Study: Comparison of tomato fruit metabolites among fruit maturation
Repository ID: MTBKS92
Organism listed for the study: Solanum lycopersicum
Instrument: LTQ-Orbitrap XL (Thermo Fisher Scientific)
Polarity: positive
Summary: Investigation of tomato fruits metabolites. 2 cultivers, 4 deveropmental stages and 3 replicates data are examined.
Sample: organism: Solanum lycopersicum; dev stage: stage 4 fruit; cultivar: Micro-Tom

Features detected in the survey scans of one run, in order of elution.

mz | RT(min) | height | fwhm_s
501.733 | 21.53 | 1.4e5 | 14
521.129 | 21.53 | 1.1e5 | 10
478.734 | 21.53 | 9.9e4 | 19
229.878 | 21.53 | 7.5e4 | 15
327.422 | 21.53 | 7.5e4 | 10
164.063 | 21.53 | 6.7e4 | 14
471.735 | 21.53 | 6.1e4 | 14
918.301 | 21.53 | 6.0e4 | 12
577.445 | 21.53 | 5.3e4 | 7
148.600 | 21.53 | 5.2e4 | 12
919.638 | 21.53 | 4.5e4 | 14
189.734 | 21.53 | 4.5e4 | 15
198.891 | 21.53 | 4.1e4 | 16
189.741 | 21.53 | 4.1e4 | 19
918.228 | 21.53 | 4.0e4 | 7
390.709 | 21.53 | 3.9e4 | 9
189.748 | 21.53 | 3.9e4 | 17
493.744 | 21.53 | 3.9e4 | 19
189.727 | 21.53 | 3.8e4 | 21
297.704 | 21.55 | 2.2e5 | 12
486.212 | 21.55 | 2.0e5 | 12
487.166 | 21.55 | 2.0e5 | 11
919.458 | 21.55 | 1.8e5 | 10
289.092 | 21.55 | 1.3e5 | 11
684.396 | 21.55 | 1.1e5 | 10
271.081 | 21.55 | 1.0e5 | 11
504.332 | 21.55 | 1.0e5 | 9
327.417 | 21.55 | 6.1e4 | 7
919.591 | 21.55 | 5.7e4 | 9
494.738 | 21.55 | 4.8e4 | 10
494.245 | 21.55 | 4.6e4 | 9
595.377 | 21.55 | 4.3e4 | 7
509.719 | 21.55 | 4.2e4 | 15
481.739 | 21.57 | 1.8e5 | 15
784.448 | 21.57 | 9.8e4 | 10
918.383 | 21.57 | 7.6e4 | 15
102.391 | 21.57 | 6.7e4 | 12
629.315 | 21.57 | 6.5e4 | 12
1140.544 | 21.57 | 5.7e4 | 10
919.620 | 21.57 | 5.3e4 | 14
919.417 | 21.57 | 4.6e4 | 10
1012.511 | 21.57 | 4.4e4 | 9
918.191 | 21.57 | 3.8e4 | 11
327.427 | 21.59 | 6.3e4 | 10
643.312 | 21.59 | 6.1e4 | 11
812.443 | 21.59 | 5.0e4 | 12
327.117 | 21.59 | 4.5e4 | 16
577.318 | 21.59 | 4.1e4 | 7
896.464 | 21.61 | 1.6e5 | 11
918.604 | 21.61 | 8.9e4 | 14
918.352 | 21.61 | 6.0e4 | 20
479.236 | 21.61 | 4.5e4 | 22
127.039 | 21.63 | 2.8e5 | 291
918.442 | 21.63 | 6.0e4 | 10
650.390 | 21.65 | 8.2e4 | 10
918.590 | 21.65 | 6.0e4 | 8
198.897 | 21.65 | 4.8e4 | 19
919.251 | 21.67 | 3.5e5 | 10
1003.272 | 21.67 | 9.8e4 | 8
439.196 | 21.67 | 6.7e4 | 9
682.838 | 21.67 | 5.3e4 | 9
1020.298 | 21.69 | 1.3e5 | 8
891.495 | 21.72 | 5.8e4 | 9
729.442 | 21.72 | 5.4e4 | 9
451.123 | 21.74 | 4.4e4 | 9
619.208 | 21.76 | 5.9e4 | 29
259.081 | 21.76 | 4.8e4 | 15
1066.543 | 21.78 | 2.7e5 | 10
452.749 | 21.78 | 1.5e5 | 8
533.775 | 21.78 | 8.2e4 | 11
1050.548 | 21.78 | 7.0e4 | 13
772.448 | 21.78 | 6.0e4 | 8
467.754 | 21.78 | 4.4e4 | 10
371.722 | 21.78 | 3.8e4 | 8
658.336 | 21.81 | 2.4e5 | 10
534.291 | 21.81 | 1.3e5 | 13
386.727 | 21.81 | 5.8e4 | 8
842.490 | 21.83 | 2.0e5 | 10
951.480 | 21.83 | 6.3e4 | 9
680.437 | 21.83 | 5.4e4 | 9
576.270 | 21.86 | 6.0e4 | 11
570.283 | 21.89 | 5.4e4 | 14
750.318 | 21.89 | 4.3e4 | 10
572.299 | 21.91 | 2.3e5 | 10
670.416 | 21.91 | 1.5e5 | 10
563.294 | 21.91 | 4.2e4 | 14
550.228 | 21.94 | 7.3e4 | 11
1020.298 | 21.97 | 1.2e5 | 11
552.244 | 21.97 | 5.8e4 | 11
474.233 | 22.00 | 1.6e5 | 12
562.286 | 22.00 | 7.5e4 | 22
1080.522 | 22.00 | 6.7e4 | 11
1003.272 | 22.00 | 4.6e4 | 14
198.097 | 22.00 | 4.0e4 | 167
155.003 | 22.00 | 3.9e4 | 205
549.278 | 22.03 | 3.7e5 | 11
624.374 | 22.03 | 2.7e5 | 11
462.321 | 22.03 | 2.4e5 | 11
650.390 | 22.03 | 1.1e5 | 11
209.154 | 22.03 | 4.1e4 | 14
1106.538 | 22.03 | 4.0e4 | 14
639.328 | 22.09 | 2.3e5 | 11
632.320 | 22.09 | 1.2e5 | 11
772.448 | 22.09 | 7.6e4 | 11
622.307 | 22.09 | 6.2e4 | 9
790.458 | 22.09 | 5.7e4 | 14
629.315 | 22.12 | 2.9e5 | 11
784.448 | 22.12 | 2.6e5 | 9
804.474 | 22.12 | 1.0e5 | 13
770.432 | 22.12 | 6.9e4 | 9
1240.596 | 22.12 | 4.9e4 | 9
1030.522 | 22.15 | 1.2e5 | 11
524.278 | 22.15 | 6.0e4 | 15
622.395 | 22.15 | 4.6e4 | 11
268.133 | 22.18 | 3.4e5 | 13
430.186 | 22.18 | 3.3e5 | 13
841.219 | 22.18 | 2.5e5 | 13
967.308 | 22.18 | 2.1e5 | 11
756.453 | 22.18 | 1.4e5 | 15
574.374 | 22.18 | 1.3e5 | 11
468.771 | 22.18 | 9.1e4 | 11
687.320 | 22.18 | 8.3e4 | 11
578.299 | 22.18 | 5.1e4 | 9
592.224 | 22.21 | 1.6e5 | 13
1100.585 | 22.21 | 5.5e4 | 9
900.459 | 22.21 | 5.2e4 | 11
195.088 | 22.24 | 2.6e5 | 642
933.266 | 22.24 | 1.7e5 | 11
540.947 | 22.24 | 6.3e4 | 48
235.176 | 22.24 | 3.8e4 | 7
201.008 | 22.27 | 1.7e5 | 267
951.480 | 22.27 | 1.5e5 | 11
124.015 | 22.27 | 4.9e4 | 257
483.128 | 22.27 | 4.8e4 | 14
198.903 | 22.27 | 4.7e4 | 24
934.500 | 22.27 | 4.2e4 | 9
935.285 | 22.27 | 3.8e4 | 8
677.282 | 22.34 | 9.7e4 | 14
713.812 | 22.36 | 9.0e4 | 11
781.329 | 22.36 | 8.6e4 | 14
953.443 | 22.36 | 7.6e4 | 9
686.265 | 22.36 | 7.4e4 | 11
235.184 | 22.36 | 5.4e4 | 16
588.226 | 22.39 | 4.7e4 | 9
553.228 | 22.39 | 4.3e4 | 12
275.201 | 22.42 | 5.6e4 | 12
695.292 | 22.42 | 4.9e4 | 18
634.343 | 22.42 | 4.5e4 | 10
570.255 | 22.42 | 4.0e4 | 10
902.511 | 22.45 | 1.6e5 | 9
578.405 | 22.45 | 1.0e5 | 14
460.272 | 22.45 | 3.9e4 | 9
1014.345 | 22.48 | 4.4e4 | 10
416.352 | 22.48 | 3.8e4 | 12
723.333 | 22.51 | 5.6e4 | 11
541.281 | 22.54 | 4.6e4 | 13
510.254 | 22.56 | 2.1e5 | 14
247.133 | 22.56 | 4.4e4 | 16
198.907 | 22.56 | 4.0e4 | 9
581.739 | 22.56 | 3.9e4 | 7
651.328 | 22.59 | 1.9e5 | 9
828.474 | 22.59 | 1.5e5 | 9
473.754 | 22.59 | 1.2e5 | 9
554.780 | 22.59 | 8.1e4 | 11
946.501 | 22.59 | 5.1e4 | 11
577.309 | 22.59 | 4.8e4 | 18
123.173 | 22.59 | 4.5e4 | 11
265.143 | 22.59 | 4.4e4 | 16
407.733 | 22.59 | 4.2e4 | 11
480.744 | 22.61 | 8.5e4 | 10
636.323 | 22.61 | 7.4e4 | 12
561.770 | 22.61 | 6.4e4 | 10
259.081 | 22.61 | 6.2e4 | 12
588.729 | 22.61 | 6.1e4 | 9
583.752 | 22.61 | 4.8e4 | 9
241.071 | 22.61 | 4.4e4 | 12
565.771 | 22.61 | 3.8e4 | 12
828.438 | 22.64 | 8.5e4 | 12
619.208 | 22.64 | 7.2e4 | 14
960.480 | 22.64 | 5.9e4 | 10
392.822 | 22.64 | 4.6e4 | 7
580.748 | 22.64 | 4.0e4 | 24
572.761 | 22.64 | 4.0e4 | 12
576.389 | 22.66 | 2.0e5 | 12
100.055 | 22.66 | 1.1e5 | 12
459.264 | 22.66 | 8.2e4 | 12
414.337 | 22.66 | 6.1e4 | 12
496.275 | 22.66 | 5.6e4 | 12
100.167 | 22.66 | 4.9e4 | 9
573.757 | 22.66 | 4.7e4 | 14
858.245 | 22.68 | 1.2e5 | 13
576.270 | 22.68 | 6.2e4 | 11
284.128 | 22.74 | 1.9e5 | 15
679.187 | 22.74 | 3.8e4 | 15
198.911 | 22.77 | 4.4e4 | 13
1044.538 | 22.80 | 2.7e5 | 11
588.389 | 22.80 | 1.8e5 | 11
531.286 | 22.80 | 1.5e5 | 11
968.506 | 22.83 | 3.6e5 | 12
411.289 | 22.83 | 8.2e4 | 12
